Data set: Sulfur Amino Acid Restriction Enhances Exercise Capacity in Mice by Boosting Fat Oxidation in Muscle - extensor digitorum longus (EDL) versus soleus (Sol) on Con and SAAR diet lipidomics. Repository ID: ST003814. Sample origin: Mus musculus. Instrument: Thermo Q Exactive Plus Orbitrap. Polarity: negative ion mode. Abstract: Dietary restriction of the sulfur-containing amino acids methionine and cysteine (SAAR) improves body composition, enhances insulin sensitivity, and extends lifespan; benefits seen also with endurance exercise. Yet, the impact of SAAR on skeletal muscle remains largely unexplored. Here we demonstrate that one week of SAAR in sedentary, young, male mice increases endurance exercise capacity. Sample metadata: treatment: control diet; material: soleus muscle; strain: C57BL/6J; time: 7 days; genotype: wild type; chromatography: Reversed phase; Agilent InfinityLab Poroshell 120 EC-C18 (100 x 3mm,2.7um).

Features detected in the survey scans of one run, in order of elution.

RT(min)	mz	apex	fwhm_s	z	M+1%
9.52	844.598	2.2e4	42	-	-
9.52	423.222	2.2e4	9	-	-
9.52	732.447	1.8e4	7	-	-
9.54	621.393	1.8e5	7	1	44
9.54	384.179	1.7e5	10	1	25
9.54	464.037	1.6e5	10	1	25
9.54	520.054	1.1e5	10	1	29
9.54	437.236	6.5e4	7	-	-
9.54	703.396	6.0e4	7	-	-
9.54	474.082	4.9e4	10	-	-
9.54	475.081	4.6e4	9	-	-
9.54	719.587	4.1e4	54	1	43
9.54	999.813	4.0e4	6	-	-
9.54	599.411	3.9e4	7	-	-
9.54	472.043	3.7e4	9	-	-
9.54	471.083	3.2e4	7	-	-
9.54	473.166	3.2e4	7	-	-
9.54	458.048	3.2e4	9	-	-
9.54	476.082	3.0e4	9	-	-
9.54	345.156	2.8e4	160	-	-
9.54	212.911	2.7e4	127	-	-
9.54	473.081	2.7e4	7	-	-
9.54	269.103	2.3e4	54	-	-
9.54	847.486	2.2e4	10	-	-
9.54	237.114	2.0e4	15	-	-
9.57	433.332	1.2e5	9	1	43
9.57	545.210	1.2e5	10	1	37
9.57	393.205	9.0e4	9	-	-
9.57	528.182	7.4e4	9	-	-
9.57	439.163	7.0e4	7	-	-
9.57	627.214	5.5e4	9	-	-
9.57	477.082	5.2e4	12	-	-
9.57	727.516	4.9e4	7	-	-
9.57	521.167	3.6e4	10	-	-
9.57	474.041	3.3e4	10	-	-
9.57	399.127	3.0e4	7	-	-
9.57	439.196	2.8e4	9	-	-
9.57	481.112	2.6e4	7	-	-
9.57	343.177	2.0e4	28	-	-
9.59	395.353	1.1e5	12	1	32
9.59	349.275	3.3e4	13	-	-
9.59	318.216	2.4e4	16	-	-
9.59	275.150	2.0e4	27	-	-
9.59	353.216	1.7e4	9	-	-
9.62	539.432	3.8e4	14	-	-
9.62	341.966	2.3e4	113	-	-
9.62	585.364	2.2e4	10	-	-
9.62	401.218	2.0e4	32	-	-
9.62	369.193	1.4e4	10	-	-
9.64	596.394	7.1e4	10	-	-
9.64	430.354	5.7e4	10	-	-
9.64	425.364	4.4e4	14	-	-
9.64	473.311	3.9e4	16	-	-
9.64	843.594	2.3e4	69	-	-
9.64	541.299	2.1e4	9	-	-
9.64	719.345	1.9e4	88	-	-
9.64	229.969	1.9e4	29	-	-
9.64	587.289	1.9e4	7	-	-
9.64	292.062	1.8e4	78	-	-
9.64	287.150	1.6e4	22	-	-
9.66	239.202	1.7e5	16	1	20
9.66	571.385	4.2e4	19	-	-
9.66	343.213	2.4e4	14	-	-
9.66	245.139	1.9e4	12	-	-
9.69	534.070	8.1e4	19	-	-
9.69	457.317	5.0e4	12	-	-
9.69	221.889	4.7e4	27	-	-
9.69	311.223	4.3e4	23	-	-
9.69	641.230	3.6e4	17	-	-
9.69	741.532	3.6e4	7	-	-
9.69	453.181	3.5e4	7	-	-
9.69	509.421	3.2e4	20	-	-
9.69	491.098	3.0e4	16	-	-
9.69	399.199	2.9e4	19	-	-
9.69	886.509	2.0e4	53	-	-
9.69	553.911	1.6e4	12	-	-
9.69	341.206	1.5e4	10	-	-
9.71	477.224	1.7e5	9	1	36
9.71	409.205	1.5e5	10	1	24
9.71	371.176	1.4e5	10	1	20
9.71	478.052	1.2e5	10	1	25
9.71	427.307	1.1e5	14	1	21
9.71	559.227	8.0e4	10	1	28
9.71	466.308	8.0e4	22	-	-
9.71	748.585	6.7e4	12	1	48
9.71	649.424	6.1e4	6	1	44
9.71	531.430	5.9e4	9	-	-
9.71	311.296	4.1e4	19	-	-
9.71	451.253	4.1e4	19	-	-
9.71	542.198	3.9e4	9	-	-
9.71	488.098	3.2e4	16	-	-
9.71	721.564	3.1e4	14	-	-
9.71	634.480	2.7e4	9	-	-
9.71	472.063	2.7e4	7	-	-
9.71	265.947	2.6e4	23	-	-
9.71	489.097	2.6e4	16	-	-
9.71	731.427	1.8e4	7	-	-
9.71	297.823	1.5e4	17	-	-
9.74	555.475	8.0e4	10	1	34
9.74	558.449	6.0e4	12	-	-
